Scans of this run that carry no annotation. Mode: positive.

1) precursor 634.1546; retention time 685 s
w <10%: 199.016,226.042,265.275,286.017,287.008,299.080,301.065,315.200,339.297,356.065,357.078,361.031,373.013,373.097,375.108,448.097,495.521,615.554,616.531,630.504,632.523. m 10-30%: 225.046,358.068,372.110,374.104,631.543. s 30-70%: 494.492. vs >70%: 634.152.

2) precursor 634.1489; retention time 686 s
w <10%: 135.116,149.042,172.072,174.086,209.035,223.066,226.060,231.045,245.234,281.039,299.060,343.019,358.060,392.407,412.085,417.243,467.171,617.532,630.508,631.376,632.526. m 10-30%: 356.062,372.107,374.098,631.466,631.522. s 30-70%: 494.496. vs >70%: 634.153.

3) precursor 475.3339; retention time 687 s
w <10%: 163.092,164.018,177.018,187.141,198.129,202.121,214.117,215.014,228.141,235.052,243.154,249.141,257.996,258.249,297.030,312.719,369.128,381.330,395.087,400.281,441.351,473.313,473.364,473.414,475.327. m 10-30%: 215.129,259.186. vs >70%: 258.185.

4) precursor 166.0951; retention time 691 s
w <10%: 120.077,150.090. m 10-30%: 124.086,125.068,148.087. vs >70%: 166.096.

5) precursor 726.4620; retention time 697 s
w <10%: 551.500,664.461,685.317. m 10-30%: 184.074,687.444. s 30-70%: 686.439. vs >70%: 685.438.

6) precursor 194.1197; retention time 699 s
w <10%: 120.080,133.926,153.087,154.100,155.131,178.991. m 10-30%: 135.022,135.044. vs >70%: 194.117.

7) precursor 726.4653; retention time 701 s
w <10%: 184.074,686.360. m 10-30%: 687.438. s 30-70%: 686.440. vs >70%: 685.435.

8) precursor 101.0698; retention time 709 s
m 10-30%: 98.005. vs >70%: 101.069.

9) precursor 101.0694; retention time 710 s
w <10%: 84.992,89.000. vs >70%: 101.069.

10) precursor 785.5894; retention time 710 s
w <10%: 86.096,124.086,125.001,185.079,781.545,783.571,785.590. m 10-30%: 782.562. vs >70%: 184.073.

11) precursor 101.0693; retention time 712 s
w <10%: 89.000. vs >70%: 101.070.

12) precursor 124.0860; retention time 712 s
w <10%: 83.059,84.076,85.058,115.962. vs >70%: 124.087.

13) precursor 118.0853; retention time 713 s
w <10%: 76.929,102.948. vs >70%: 118.085.

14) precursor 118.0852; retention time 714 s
w <10%: 76.930. vs >70%: 118.085.

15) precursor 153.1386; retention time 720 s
w <10%: 83.059. vs >70%: 153.137.

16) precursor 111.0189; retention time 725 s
w <10%: 108.077. m 10-30%: 78.997,100.015,107.010,109.022. s 30-70%: 88.003,89.001,106.015. vs >70%: 97.008.

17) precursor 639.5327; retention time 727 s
w <10%: 91.053,109.106,134.026,138.134,216.139,219.211,285.072,306.142,318.152,327.270,331.238,339.286,341.306,347.254,361.240,407.241,407.744,410.350,424.511,466.813,618.538,619.552,636.624,637.513,637.933. m 10-30%: 495.454,636.504. vs >70%: 639.533.

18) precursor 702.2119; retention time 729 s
m 10-30%: 207.033,209.010,224.067,267.001,281.047,282.048,285.006,286.006,297.085,300.061,356.069,359.027,372.094,429.083,430.095,446.120,560.475,699.565,700.520. s 30-70%: 184.072,223.065,299.064,355.070,373.101,559.473. vs >70%: 225.045,371.104,445.120.

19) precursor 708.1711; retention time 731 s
w <10%: 97.063,132.107,223.064,287.003,313.268,354.191,356.071,357.068,372.098,374.101,447.126,448.115,495.270,608.402,609.400,664.483,706.468. m 10-30%: 184.075,301.056,439.201,551.324,607.394,643.531,644.530,663.450,705.493,706.539. vs >70%: 708.170.

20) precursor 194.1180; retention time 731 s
w <10%: 136.049,149.071. m 10-30%: 135.050. vs >70%: 194.120.

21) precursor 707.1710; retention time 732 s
w <10%: 223.066,224.071,225.053,281.053,284.059,287.011,299.069,300.065,313.279,356.086,373.101,446.121,447.124,496.271,512.771,607.395,704.219,704.526,705.438,705.558. m 10-30%: 184.074,285.013,355.070,360.024,372.103,439.207,495.268. vs >70%: 707.171.

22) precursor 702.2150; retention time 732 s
m 10-30%: 167.057,223.058,224.066,227.045,267.001,281.049,297.084,300.067,341.018,356.074,357.066,373.093,429.096,431.084,559.468,560.484,698.452,700.477,700.531. s 30-70%: 184.074,225.043,285.016,299.064,359.034,372.102,445.122. vs >70%: 355.069,371.102.

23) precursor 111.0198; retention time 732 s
w <10%: 84.003. m 10-30%: 96.990. s 30-70%: 88.998,97.008,106.015,107.016,109.017. vs >70%: 88.003.

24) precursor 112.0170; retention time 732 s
w <10%: 109.103. m 10-30%: 88.003,109.865,110.019. s 30-70%: 88.998,98.003,100.013,101.009,106.015,107.012,109.019. vs >70%: 97.007.

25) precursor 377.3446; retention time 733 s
w <10%: 95.083,111.042,125.132,142.999,166.126,186.054,203.024,209.042,223.075,226.126,229.031,231.049,239.243,261.066,261.129,264.283,267.258,358.177,360.066,367.225,375.158,375.340. m 10-30%: 85.097,375.256. vs >70%: 377.346.

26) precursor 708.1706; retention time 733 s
w <10%: 158.088,376.096,439.190,447.111,705.214. m 10-30%: 184.073,223.065,225.062,292.052,314.282,372.106,374.098,495.268,496.272,551.334,564.541,565.551,664.454,670.178,704.545,705.466,705.536,706.100,706.485. s 30-70%: 607.393,643.520,663.444. vs >70%: 708.167.

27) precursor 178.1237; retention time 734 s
w <10%: 91.055,110.059,119.039,137.106,142.057,151.061,161.084,171.959. m 10-30%: 135.927. vs >70%: 178.121.

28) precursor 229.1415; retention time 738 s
w <10%: 116.967,140.989,145.954,148.085,149.070,150.065,173.071,181.984. vs >70%: 229.142.

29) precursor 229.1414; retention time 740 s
w <10%: 119.975,133.979,142.989,146.959,165.962,182.122,186.980,200.995,204.108,214.127,221.109. m 10-30%: 189.113. vs >70%: 229.143.

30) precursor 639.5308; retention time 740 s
w <10%: 75.888,100.046,121.094,123.040,123.082,124.047,149.129,171.007,183.140,253.100,263.238,264.272,274.179,281.088,281.265,320.237,342.242,403.776,544.328,605.534,636.005,636.451,637.536,637.979. m 10-30%: 339.293,636.500,636.537. vs >70%: 639.526.

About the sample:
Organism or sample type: Mus musculus
MS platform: maXis
Study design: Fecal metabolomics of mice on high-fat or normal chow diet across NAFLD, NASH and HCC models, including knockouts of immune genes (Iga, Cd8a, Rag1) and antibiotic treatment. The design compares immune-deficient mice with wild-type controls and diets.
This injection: method: reverse phase C18, ESI positive, maXis Impact HD; treatment: normal chow diet; material: feces; antibiotics: none; strain: C57Bl/6; genotype: Iga knockout; time: 11 months; health: NASH, adenomas, no IgA; extract: ethanol-water (9:1)
Study: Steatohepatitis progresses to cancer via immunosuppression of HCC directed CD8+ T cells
